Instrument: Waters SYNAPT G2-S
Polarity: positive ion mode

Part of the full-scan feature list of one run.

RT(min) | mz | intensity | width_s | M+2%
13.43 | 943.717 | 5.3e2 | 6 | -
13.43 | 383.310 | 4.8e2 | 3 | -
13.43 | 955.739 | 3.8e2 | 8 | -
13.43 | 597.489 | 3.3e2 | 2 | -
13.43 | 628.502 | 3.0e2 | 3 | -
13.43 | 760.577 | 3.0e2 | 2 | -
13.43 | 823.640 | 2.9e2 | 2 | -
13.43 | 968.714 | 2.9e2 | 3 | -
13.44 | 942.718 | 4.6e2 | 3 | -
13.44 | 552.503 | 2.5e2 | 3 | -
13.44 | 932.776 | 2.2e2 | 2 | -
13.45 | 885.549 | 4.7e2 | 10 | -
13.45 | 937.743 | 4.6e2 | 5 | -
13.45 | 391.342 | 3.9e2 | 5 | -
13.45 | 663.451 | 3.9e2 | 8 | -
13.45 | 329.318 | 3.2e2 | 5 | -
13.45 | 761.586 | 3.1e2 | 4 | -
13.45 | 745.591 | 3.0e2 | 2 | -
13.45 | 844.623 | 2.9e2 | 3 | -
13.45 | 864.566 | 2.9e2 | 6 | -
13.45 | 948.793 | 2.7e2 | 3 | -
13.45 | 241.237 | 2.4e2 | 4 | -
13.45 | 954.734 | 4.6e2 | 6 | -
13.45 | 765.642 | 3.9e2 | 3 | -
13.45 | 654.546 | 3.8e2 | 4 | -
13.45 | 338.337 | 3.3e2 | 3 | -
13.45 | 637.466 | 3.2e2 | 3 | -
13.45 | 339.289 | 3.2e2 | 5 | -
13.45 | 827.563 | 3.1e2 | 2 | -
13.45 | 686.533 | 2.8e2 | 3 | -
13.45 | 451.357 | 2.7e2 | 2 | -
13.45 | 955.688 | 2.2e2 | 2 | -
13.46 | 702.534 | 5.6e2 | 6 | -
13.46 | 659.508 | 4.6e2 | 3 | -
13.46 | 957.693 | 4.5e2 | 2 | -
13.46 | 301.281 | 3.4e2 | 2 | -
13.46 | 228.233 | 2.7e2 | 2 | -
13.47 | 491.373 | 5.3e2 | 4 | -
13.47 | 879.670 | 3.9e2 | 3 | -
13.47 | 817.579 | 3.4e2 | 5 | -
